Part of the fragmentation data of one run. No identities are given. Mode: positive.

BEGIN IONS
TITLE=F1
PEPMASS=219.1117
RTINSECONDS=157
104.9268 16
105.0798 18
115.0719 16
123.0773 16
124.0041 17
127.0384 16
134.9566 49
141.0206 20
142.0884 18
147.0556 19
151.9168 18
154.0631 19
155.1097 18
157.0066 18
157.0291 17
178.9543 17
179.0049 16
194.9406 25
200.0763 18
200.9995 16
208.0872 18
217.1036 100
END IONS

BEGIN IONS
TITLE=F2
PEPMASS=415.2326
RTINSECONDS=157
97.0626 6
167.0774 7
215.1097 6
218.1617 6
219.0987 100
220.1055 11
221.1042 12
223.1024 9
229.1366 7
235.1307 6
237.1092 11
255.1199 6
281.1286 6
292.8804 6
306.9195 6
313.0298 7
331.2365 7
339.1095 8
352.2848 7
379.1288 6
401.0426 7
413.2649 10
END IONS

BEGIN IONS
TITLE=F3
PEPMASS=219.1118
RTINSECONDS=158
105.0697 25
105.0899 19
107.0863 21
119.0875 20
126.9912 22
134.9560 33
137.0596 19
137.9743 19
139.1127 25
141.0866 40
152.9633 18
155.1121 21
157.1212 21
159.0653 19
166.0525 23
176.0442 24
176.9737 20
179.9485 19
185.0374 19
187.9261 20
194.9554 23
217.1036 100
END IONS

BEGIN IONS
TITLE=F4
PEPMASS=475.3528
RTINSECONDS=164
148.9971 25
188.0679 41
211.0617 27
219.1000 25
251.0640 27
252.1593 24
263.1265 42
277.1036 37
279.1189 52
279.1563 53
281.1352 100
282.1343 31
288.1281 24
289.0679 27
305.1644 37
310.1593 32
313.1279 25
338.1581 27
340.1321 28
400.2031 25
424.1326 27
458.3792 24
END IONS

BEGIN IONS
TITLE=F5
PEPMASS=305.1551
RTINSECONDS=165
123.0759 42
123.1146 44
124.9920 47
131.0844 45
133.0992 42
142.0549 47
144.0017 43
144.0925 42
145.0280 48
148.1167 40
151.1424 43
162.0665 46
164.0684 45
167.1029 54
176.0403 40
181.0124 40
194.1031 53
200.1239 51
212.1112 47
251.1617 100
255.1322 47
263.1227 65
END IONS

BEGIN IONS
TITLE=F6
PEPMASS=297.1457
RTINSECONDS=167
100.9999 9
112.9701 5
128.0631 5
143.0076 4
183.1149 6
194.0587 4
196.0348 4
218.0831 5
219.0997 100
220.1022 17
223.1363 5
233.0933 6
236.0191 4
237.1084 11
238.1149 5
257.2471 6
267.0774 5
277.1407 4
279.1215 6
284.1190 4
295.1136 6
295.1488 12
END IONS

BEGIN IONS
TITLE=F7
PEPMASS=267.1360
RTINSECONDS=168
109.1015 25
111.0411 21
121.0641 21
121.0983 22
149.0605 21
175.0833 22
175.1176 22
187.1059 34
190.0271 21
193.0851 34
194.0811 41
199.0894 24
205.1224 27
209.0802 32
216.0783 49
223.1308 29
225.0979 36
226.9637 25
249.1421 24
251.1678 29
265.1042 39
265.1414 100
END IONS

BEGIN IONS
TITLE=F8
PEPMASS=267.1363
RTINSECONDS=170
105.0695 11
121.1015 9
146.0645 9
149.0938 10
167.1060 10
173.1036 9
191.0698 18
193.0820 22
205.0958 12
205.1249 10
209.0791 35
210.0854 10
222.1434 9
223.0902 11
231.1362 9
235.1317 10
247.1326 13
249.1497 17
250.1473 14
252.1344 9
265.1034 11
265.1414 100
END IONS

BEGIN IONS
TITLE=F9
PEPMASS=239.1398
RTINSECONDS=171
107.0848 8
110.1055 8
119.0862 9
123.0799 8
134.9544 6
145.0663 6
145.0969 7
151.0699 10
159.1186 9
161.0982 11
163.1108 7
165.0894 11
177.1267 9
181.0859 17
205.1177 15
219.1365 13
221.1182 11
221.1552 7
223.0351 7
223.1321 12
237.1126 15
237.1478 100
END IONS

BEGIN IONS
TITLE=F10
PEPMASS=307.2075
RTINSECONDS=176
109.0660 16
109.1009 100
110.1041 16
111.0661 10
131.0961 9
137.0588 12
153.0896 16
177.0900 14
179.0711 9
195.1206 10
204.1044 9
211.1090 11
245.1598 10
263.1705 13
264.1422 18
265.1414 14
265.1815 9
271.1755 11
277.1019 10
289.1758 17
305.1325 41
305.1742 28
END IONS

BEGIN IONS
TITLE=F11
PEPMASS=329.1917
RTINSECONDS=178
111.0786 6
115.0417 7
161.0969 5
167.1040 6
169.1023 5
176.0744 5
199.0861 9
199.1126 5
221.1340 8
225.0941 5
231.0994 5
241.1181 8
243.1060 5
247.1157 5
249.1082 8
261.7830 5
271.1276 6
287.1238 27
289.1308 7
300.1189 7
309.1677 9
327.1566 100
END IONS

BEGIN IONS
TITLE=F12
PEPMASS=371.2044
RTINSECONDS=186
101.0974 23
109.0990 23
123.0426 22
129.0922 28
133.0988 32
143.0648 26
143.0839 22
181.1238 31
182.1307 25
203.1051 27
205.0884 28
237.1533 29
269.1500 26
291.1566 69
293.1368 25
317.2081 27
349.0907 22
351.2038 34
353.1856 26
355.1833 26
359.2282 23
369.1685 100
END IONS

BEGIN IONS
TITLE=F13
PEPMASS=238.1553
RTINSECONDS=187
105.0706 48
113.0718 52
135.1188 45
135.1373 50
147.0410 50
147.0603 45
147.0772 100
149.0540 50
157.1312 57
160.0633 52
162.0509 50
162.0914 81
163.0743 46
167.0522 52
176.1171 46
179.0474 69
179.1090 69
196.0740 47
207.0779 65
211.0862 51
220.1384 46
221.1613 65
END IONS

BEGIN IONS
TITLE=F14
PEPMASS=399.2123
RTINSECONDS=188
105.0689 12
109.1014 10
145.0983 9
148.1337 8
173.1637 8
208.1473 14
209.0786 7
229.0852 8
330.1783 12
334.1618 8
353.1463 100
354.1459 11
356.1481 10
361.2341 8
364.8777 8
365.1943 13
383.2248 11
389.1648 13
395.2371 18
396.1812 10
397.1957 18
397.2523 8
END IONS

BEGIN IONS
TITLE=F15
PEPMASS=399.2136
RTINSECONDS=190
125.0967 6
131.0873 4
158.9976 4
163.0455 4
173.0757 6
196.1353 4
206.1082 3
237.1122 4
247.1163 4
300.0276 4
317.1484 5
321.1667 5
328.1109 3
342.0474 3
353.1472 100
354.1501 34
361.2680 4
367.2232 4
381.2096 4
397.1948 11
397.2412 6
397.2996 6
END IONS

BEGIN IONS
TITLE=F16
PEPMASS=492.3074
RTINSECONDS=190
95.1022 29
155.0874 28
166.0705 28
180.0714 29
217.0959 26
265.1460 39
265.1689 27
317.1732 33
329.2081 28
335.1869 28
337.1406 26
346.2200 100
347.2261 45
349.1943 29
351.2097 26
363.1769 46
401.1500 27
402.2607 26
417.2189 29
427.3153 26
462.2437 26
475.2637 28
END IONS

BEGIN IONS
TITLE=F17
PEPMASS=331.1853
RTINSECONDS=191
95.0924 11
109.0993 10
132.0848 10
133.0678 10
139.0751 11
163.1120 10
185.1185 12
195.1400 12
204.1073 11
227.1105 10
271.1282 21
285.1220 60
286.1958 10
287.1650 16
288.1281 10
311.2274 10
313.1279 10
313.1737 17
315.1940 15
329.1316 23
329.1718 100
331.1876 42
END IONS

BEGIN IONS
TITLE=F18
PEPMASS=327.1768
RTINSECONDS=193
107.0869 25
113.0593 60
142.0762 27
149.0966 32
157.0852 26
163.1113 45
173.0948 60
187.0566 25
197.0362 25
215.1394 34
243.1467 41
247.1330 44
261.1453 100
263.1610 40
265.1230 28
280.2444 26
285.1226 29
291.1975 50
292.2263 25
307.1983 28
325.1464 30
325.1981 48
END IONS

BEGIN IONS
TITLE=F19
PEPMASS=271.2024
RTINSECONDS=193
77.1004 64
93.0752 73
109.0286 63
131.0666 74
145.0950 65
147.0673 65
157.0760 64
180.0364 63
181.1006 65
187.1083 82
188.0896 69
188.1114 72
198.1916 63
201.0796 71
207.1262 65
215.0829 100
229.0728 71
239.1693 69
247.0894 72
248.1260 100
254.0841 67
269.1301 64
END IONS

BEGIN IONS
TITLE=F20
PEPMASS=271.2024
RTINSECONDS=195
98.9735 47
105.0711 93
106.0036 48
107.0841 83
121.1003 95
137.0967 54
142.0782 46
173.0431 55
179.9884 49
183.0673 58
193.1173 53
201.0807 60
201.1216 52
206.0835 53
214.9780 51
215.1051 94
215.1405 47
229.0760 56
232.0857 52
251.1333 82
256.1885 49
269.1659 100
END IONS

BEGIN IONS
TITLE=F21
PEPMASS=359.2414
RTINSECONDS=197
109.1020 41
113.0653 40
127.1122 42
143.0852 63
147.0746 38
161.0959 38
163.1164 41
185.1309 43
187.0730 38
192.0982 72
211.1135 65
213.1320 40
267.1717 57
295.1610 46
297.1833 49
317.1019 39
339.2014 67
341.2108 100
342.2174 44
357.1634 49
357.1756 56
357.2051 92
END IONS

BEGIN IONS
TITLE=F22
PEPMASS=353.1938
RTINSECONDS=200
107.0471 19
127.0787 20
149.0224 27
162.0990 21
171.0797 18
199.1343 23
207.1020 27
207.1408 29
214.0921 20
226.9637 20
235.0941 20
261.1786 28
272.3065 23
277.1460 29
291.2041 20
295.1309 62
305.1734 19
307.1151 26
329.1281 19
336.2556 24
351.1786 37
351.2133 100
END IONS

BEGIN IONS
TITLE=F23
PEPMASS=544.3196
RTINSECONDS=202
145.0641 45
151.0838 41
157.0288 39
175.0359 43
193.0677 40
236.0927 40
289.1414 74
290.1392 61
291.1560 37
303.1689 40
306.1248 38
345.2026 47
346.2187 40
369.1421 40
373.1989 82
374.1984 40
400.2056 39
401.1902 51
418.2179 57
419.2022 100
461.2556 41
507.4936 43
END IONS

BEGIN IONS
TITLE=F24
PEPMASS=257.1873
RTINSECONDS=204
113.9643 53
116.0258 67
167.1054 80
171.1166 54
172.1229 53
183.1122 53
183.1768 68
185.0670 63
197.1229 100
203.1049 54
217.1103 55
218.1084 66
219.0994 58
219.2061 78
227.0834 56
233.0265 66
237.2197 54
238.0873 58
239.0555 54
241.1771 58
255.1571 92
255.1942 81
END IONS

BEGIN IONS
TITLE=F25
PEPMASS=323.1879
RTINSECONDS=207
99.0409 32
109.1034 19
123.0817 19
139.1173 23
142.1237 20
151.0714 19
160.1336 22
173.1321 33
189.0762 19
193.0205 19
201.9579 20
235.1272 42
245.0785 26
251.1223 23
263.0845 27
267.2595 24
279.2427 20
281.9862 22
305.1527 31
307.1853 21
319.1926 29
321.1659 100
END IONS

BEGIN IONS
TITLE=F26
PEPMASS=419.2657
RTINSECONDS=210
109.0328 13
127.1482 12
130.0526 14
150.1045 11
161.0984 11
169.0819 11
177.0928 10
179.0739 11
179.1092 10
188.0488 12
209.1418 12
219.0315 10
247.1037 11
261.1431 10
275.1709 10
288.1822 12
292.1721 15
305.1298 12
316.8860 11
399.9190 13
416.6863 12
417.2217 100
END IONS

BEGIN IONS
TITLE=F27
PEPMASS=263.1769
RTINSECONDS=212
100.9873 28
126.9463 25
130.0833 41
140.1473 25
147.0795 23
151.0776 30
179.0845 29
181.0017 25
189.0571 23
189.1200 24
191.1066 25
194.9830 23
201.0793 23
203.0737 25
205.1605 23
207.1034 29
219.0941 23
231.0984 24
233.1541 30
239.1417 30
247.1668 39
261.1302 100
END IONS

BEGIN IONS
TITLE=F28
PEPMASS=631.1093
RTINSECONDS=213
181.1249 16
200.1013 14
213.1292 21
244.1299 25
257.1067 14
306.0828 16
336.0267 14
347.2264 15
394.0482 20
466.1046 54
467.1094 23
468.1006 25
575.3460 16
579.3674 14
595.0897 100
596.0954 29
597.0884 52
598.0848 23
611.0798 18
627.3598 18
629.3223 19
629.3781 21
END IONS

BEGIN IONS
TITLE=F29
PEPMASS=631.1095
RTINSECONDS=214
168.0972 8
172.0053 13
179.0737 8
225.1441 8
266.1511 8
294.0524 7
359.1560 9
363.1913 9
364.2008 8
376.2157 11
394.0517 18
439.2606 7
466.1068 39
467.1082 20
468.1071 21
523.0284 17
526.0431 9
553.1436 9
595.0948 100
596.0971 41
597.0887 29
628.3776 11
END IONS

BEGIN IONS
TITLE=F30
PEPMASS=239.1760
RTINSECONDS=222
97.0624 30
111.0795 31
118.0235 30
137.0943 44
144.0589 30
149.0966 30
153.0690 30
168.0998 33
169.0118 29
174.0996 29
177.1350 30
177.1622 37
179.1491 74
180.1405 30
181.0391 29
183.1794 29
190.0762 35
195.2358 36
196.0876 31
223.1706 100
229.0939 30
237.1097 30
END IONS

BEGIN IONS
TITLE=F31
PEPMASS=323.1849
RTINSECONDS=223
95.0808 37
101.0053 36
111.1144 41
139.0751 36
142.1190 42
146.0580 38
167.0927 38
181.0637 100
183.8967 36
188.1288 42
211.8269 41
237.1641 40
247.0974 35
253.0921 38
274.1353 42
285.1599 37
285.2794 43
293.2582 46
303.1931 40
305.2201 44
321.1603 56
321.1998 49
END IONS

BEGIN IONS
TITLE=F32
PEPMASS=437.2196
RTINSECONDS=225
218.0380 60
226.9635 63
231.1166 61
239.1587 100
259.1818 54
272.0929 54
277.9640 60
279.1430 54
301.2108 61
313.1033 77
335.2211 54
339.3656 55
355.1511 54
357.1754 78
357.2033 67
374.2155 63
375.2633 54
403.2473 99
416.0771 61
434.2636 80
435.2384 84
435.2997 94
END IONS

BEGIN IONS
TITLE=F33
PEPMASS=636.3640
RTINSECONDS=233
141.0722 20
168.0663 19
205.0804 18
216.1362 24
244.1325 20
273.1234 20
285.1428 18
291.2134 19
304.1526 52
305.1520 27
351.1680 19
355.1620 100
356.1683 36
372.2276 19
390.1376 19
482.2245 22
503.9832 18
546.2990 18
562.6478 29
579.7311 20
621.3378 20
633.9952 19
END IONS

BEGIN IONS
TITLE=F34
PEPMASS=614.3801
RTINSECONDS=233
105.0306 4
134.0954 8
201.0256 4
236.1665 4
244.1336 100
245.1370 19
257.1289 4
282.1752 4
341.2008 4
371.2163 42
372.2206 9
374.2191 4
387.2225 4
424.9976 5
437.2028 4
495.0657 4
515.3178 4
525.2956 7
526.2898 5
579.2233 5
587.2686 4
590.1221 4
END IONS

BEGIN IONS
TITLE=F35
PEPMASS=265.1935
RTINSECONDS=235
70.0859 24
117.0741 24
123.0804 41
137.0943 22
143.9993 21
147.0862 24
149.0942 36
156.0999 22
157.1035 25
171.1139 21
181.9694 21
184.1233 25
191.1203 28
193.1283 22
203.1786 22
220.1174 22
232.9899 21
247.1410 21
251.2068 23
255.1162 24
263.1232 41
263.1607 100
END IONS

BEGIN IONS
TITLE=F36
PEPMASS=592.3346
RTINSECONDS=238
160.1062 59
167.0516 72
173.1088 58
176.1250 62
183.1528 70
194.1172 59
223.1425 66
225.1864 72
288.1569 100
303.2350 70
305.2134 62
306.1981 62
341.1573 63
348.1582 70
349.2104 73
369.1631 65
397.2297 75
505.2582 65
517.1545 75
526.6514 65
532.8577 72
534.9914 63
END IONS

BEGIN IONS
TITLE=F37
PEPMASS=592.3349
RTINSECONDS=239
174.1026 50
196.1270 53
217.1312 53
241.1249 60
288.1564 58
312.1572 61
327.1298 100
328.1312 96
356.1536 53
360.1718 60
376.2668 49
405.2660 59
418.8873 51
454.1909 74
471.1859 49
523.1956 49
529.2762 99
546.9608 58
551.6949 52
579.3673 76
590.2773 69
590.3269 55
END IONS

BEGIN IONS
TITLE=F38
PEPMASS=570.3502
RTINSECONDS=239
134.0938 8
155.0725 8
159.1056 8
216.1018 100
217.1049 12
218.1088 7
220.1769 7
222.1182 7
266.1712 7
306.1703 9
355.2240 27
356.2178 7
366.9069 8
401.1581 8
401.9995 9
405.1898 7
437.2619 7
465.2179 7
492.2922 9
498.5264 8
524.3934 7
567.3082 8
END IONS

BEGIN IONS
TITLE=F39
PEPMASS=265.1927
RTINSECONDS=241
91.0533 51
98.9103 52
113.9666 55
149.0965 70
151.0790 51
153.0569 54
153.0865 52
165.1000 100
173.0905 56
177.0903 52
187.1413 57
209.0729 51
209.1880 54
221.1937 57
227.1377 51
235.1733 52
237.1275 71
242.0435 51
244.1440 67
245.1245 65
247.0850 61
247.1382 57
END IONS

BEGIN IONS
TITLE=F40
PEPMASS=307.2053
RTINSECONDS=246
107.0514 20
147.0822 20
167.0364 23
189.1588 21
199.0644 20
200.8598 24
203.0487 20
231.2170 23
248.1689 24
257.0882 26
257.1329 25
261.1404 32
266.0838 21
269.1537 26
273.1450 20
279.1337 25
287.1702 26
290.8884 21
294.1012 22
302.0998 20
305.1616 100
305.2115 23
END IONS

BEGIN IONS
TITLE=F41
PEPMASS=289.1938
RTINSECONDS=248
121.0986 37
133.1036 36
136.9766 39
137.1368 40
144.0974 37
155.1373 36
159.1165 37
164.9598 47
171.1120 36
173.0987 39
198.0664 39
203.0603 46
208.1250 47
219.1008 46
230.8876 39
245.1843 43
247.0888 39
271.1067 40
271.1722 40
273.2159 100
284.1737 54
287.1579 75
END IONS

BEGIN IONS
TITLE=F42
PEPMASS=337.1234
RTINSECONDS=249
107.0495 57
115.0358 44
130.0689 48
149.1337 49
175.0443 49
193.0932 48
210.1366 55
212.2129 49
225.9491 65
246.1419 48
274.1988 44
312.2000 45
313.1149 47
315.0405 45
317.1386 51
317.1740 45
319.1334 77
319.1761 45
319.2277 100
323.2312 59
335.1826 59
335.2269 64
END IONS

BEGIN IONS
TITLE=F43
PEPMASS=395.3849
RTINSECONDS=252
134.9987 20
150.0219 19
180.1758 47
197.2000 100
197.2408 26
198.1807 33
199.0981 21
199.1936 20
200.1159 25
234.0215 20
241.1931 20
251.2128 22
291.0513 22
291.1633 22
295.0951 20
313.1568 21
351.1653 21
365.2320 20
375.2256 23
376.2232 30
386.1984 25
393.2144 61
END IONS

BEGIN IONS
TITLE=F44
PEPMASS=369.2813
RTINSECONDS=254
98.0357 12
113.0199 18
146.9835 13
225.1435 12
250.1607 14
255.1805 16
265.1792 12
289.1738 40
290.1788 28
293.2081 52
294.2104 24
295.1866 100
296.1954 19
318.1955 12
327.2147 12
351.2527 17
352.3376 12
353.1767 14
366.2359 12
367.1112 12
367.1898 44
367.2444 20
END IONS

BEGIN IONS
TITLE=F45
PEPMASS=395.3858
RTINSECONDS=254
125.0925 14
127.1508 19
143.0700 14
144.0930 15
145.1028 14
158.1134 14
159.1185 26
183.1021 13
197.2001 100
215.8813 14
222.1305 19
225.1153 16
242.0874 15
249.1859 13
264.7484 18
317.1704 13
327.1967 13
339.2127 16
358.1890 13
364.6773 17
377.3576 22
393.2624 20
END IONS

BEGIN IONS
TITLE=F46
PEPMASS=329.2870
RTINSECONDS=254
105.0820 8
109.0643 8
109.0997 13
113.0996 8
124.1018 8
125.0658 9
127.1441 7
137.0576 49
137.1322 8
151.0744 8
159.1160 9
180.1119 7
231.1786 9
237.2196 19
239.1302 8
249.1825 12
253.1598 7
277.1779 100
278.1820 32
279.1936 7
287.1300 10
295.1861 7
END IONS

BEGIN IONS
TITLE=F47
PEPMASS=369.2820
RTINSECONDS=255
94.0709 17
98.0344 16
134.0180 17
180.0692 21
211.1244 20
225.1512 16
226.1736 18
239.1550 21
254.1824 38
283.1880 16
284.1939 23
284.9257 17
289.1765 44
293.2096 84
295.1877 80
296.1870 25
327.1306 17
335.2199 28
351.2462 21
367.1894 100
367.2458 52
367.2891 21
END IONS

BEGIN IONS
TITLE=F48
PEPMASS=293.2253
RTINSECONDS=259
98.9760 36
107.0867 35
114.0924 34
137.0950 35
138.1386 32
140.1055 28
151.0722 28
160.1354 100
161.1357 29
178.0774 28
189.0443 28
189.0686 28
220.0299 32
227.9610 32
228.1004 30
228.9536 27
231.1358 30
241.9856 34
264.1177 30
275.2014 42
282.2015 27
291.1921 41
END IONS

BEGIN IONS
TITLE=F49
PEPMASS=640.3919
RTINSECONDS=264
140.9616 33
167.0364 35
266.1163 30
273.1089 29
275.1946 34
321.1734 45
342.8433 31
349.1917 29
355.1257 29
355.1670 53
423.2080 30
471.2729 34
558.1977 29
559.3582 34
564.0525 32
570.3134 60
593.0863 31
597.2906 36
636.2984 34
637.1290 42
637.3312 45
638.3357 100
END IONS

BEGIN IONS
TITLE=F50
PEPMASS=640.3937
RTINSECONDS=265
177.8381 25
200.0382 26
262.1350 29
288.9129 27
306.1743 27
315.1990 24
348.2328 26
355.1706 28
373.1468 26
403.1577 31
413.2642 26
448.1149 27
453.2369 47
454.2525 25
515.3147 29
549.0342 24
570.3086 43
571.3208 37
572.0964 27
637.1124 47
637.3341 37
638.3367 100
END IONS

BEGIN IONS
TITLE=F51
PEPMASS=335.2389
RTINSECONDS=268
101.0596 39
102.0704 35
116.0583 40
123.0399 37
127.0117 39
149.0923 39
189.0932 39
206.1151 79
208.1248 43
208.1851 42
256.1797 35
289.1720 40
292.1729 38
300.2591 44
301.1115 44
302.2175 40
305.1826 48
315.1463 40
317.1370 45
321.1485 37
333.1982 100
333.2520 39
END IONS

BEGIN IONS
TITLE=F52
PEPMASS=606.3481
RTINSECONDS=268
107.0556 27
134.1013 23
207.0639 20
208.0559 20
235.1188 21
257.1298 24
274.1422 21
278.0974 25
335.2234 27
348.2256 21
355.1611 43
371.0856 20
373.1894 21
387.2121 20
391.2403 26
482.2968 20
503.2526 23
512.2207 20
543.3910 35
570.3798 21
597.7773 26
604.3001 100
END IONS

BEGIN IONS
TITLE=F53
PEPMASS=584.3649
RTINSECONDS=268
129.0721 7
134.0952 13
156.1153 6
160.0756 8
181.1066 7
206.1600 7
218.8356 6
230.1079 6
244.1311 100
245.1364 26
252.1474 6
306.9268 7
311.1651 7
330.8784 6
341.2069 21
342.2095 7
350.1929 7
354.8896 8
439.1914 8
495.2904 7
513.4059 6
582.3212 7
END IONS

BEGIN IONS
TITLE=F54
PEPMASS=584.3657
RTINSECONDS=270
132.0852 5
135.0983 6
158.0944 5
186.1358 6
188.1012 6
206.1524 8
218.1180 5
221.1261 5
224.1577 6
229.1106 6
236.1422 5
244.1337 100
245.1375 24
246.1353 24
252.1506 6
262.1490 5
335.1819 5
341.2077 22
342.2060 9
403.2274 10
407.2480 6
565.3342 5
END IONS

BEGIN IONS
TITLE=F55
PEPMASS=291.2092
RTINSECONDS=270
71.0339 30
99.0036 29
102.0945 34
126.9556 32
138.0916 42
142.1201 35
143.0699 34
151.1355 33
160.1335 100
173.0253 28
185.1326 26
200.0625 28
207.1900 31
229.1520 28
249.0287 40
255.1075 28
261.1245 26
273.2242 80
289.0939 40
289.1181 26
289.1767 72
289.2064 50
END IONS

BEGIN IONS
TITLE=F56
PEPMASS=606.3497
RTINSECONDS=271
142.0768 10
163.0815 10
194.0761 15
201.1139 9
216.1387 15
225.1063 9
244.1286 10
265.1260 11
273.1204 25
274.1372 39
275.1392 12
337.1562 10
355.1629 100
444.5167 9
450.2158 9
452.2204 13
498.2150 17
499.2119 11
507.2440 14
512.2526 9
562.3103 9
604.3024 45
END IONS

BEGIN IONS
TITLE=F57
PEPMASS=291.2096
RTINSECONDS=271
123.1128 12
128.0568 13
128.9659 15
131.0694 12
145.0645 15
145.1028 18
151.0744 13
160.1334 100
179.9036 15
182.9378 12
197.0566 11
231.1658 15
231.2052 11
247.0825 13
271.2050 14
275.1948 11
277.2193 14
280.6888 15
282.2146 18
288.1628 13
289.1288 12
289.1768 21
END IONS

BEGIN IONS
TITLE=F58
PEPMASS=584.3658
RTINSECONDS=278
134.0963 5
135.0959 3
206.1495 2
230.1177 9
231.1220 2
244.1329 100
245.1353 24
246.1371 2
313.1761 2
341.2081 25
342.2101 5
355.2192 3
495.2866 3
END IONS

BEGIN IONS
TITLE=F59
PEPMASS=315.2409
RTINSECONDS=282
116.0562 11
141.0681 11
172.0923 11
187.1130 26
199.1462 11
209.1541 12
221.1529 14
226.1437 12
265.2118 11
267.2769 13
269.1695 12
269.1948 11
271.2641 11
279.1341 12
293.2150 24
295.2214 22
295.2495 14
299.2534 13
308.1626 11
310.2418 13
313.0632 11
313.1741 100
END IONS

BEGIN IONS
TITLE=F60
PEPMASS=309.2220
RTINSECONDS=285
121.0609 39
123.0087 8
149.0921 20
165.0902 7
166.0961 13
167.1081 7
179.1112 7
194.1264 12
195.1305 9
209.1131 12
219.0678 7
223.1305 17
234.1459 7
235.1291 100
236.1319 27
248.8994 7
249.1466 11
249.1860 7
285.1197 7
293.2156 14
305.3071 8
307.1553 12
END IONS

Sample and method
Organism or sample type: Cyanobacteria
Instrument: maXis
Study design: A library of chromatographic fractions from cyanobacteria collections was profiled by LC-MS/MS for molecular networking and natural product discovery. Runs are plate-well fractions plus DMSO and solvent blanks; no treatment comparison is designed.
Preparation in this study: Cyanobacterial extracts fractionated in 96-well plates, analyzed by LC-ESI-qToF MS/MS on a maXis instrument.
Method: LC-ESI-qToF MS/MS, maXis
Project: Cyanobacteria
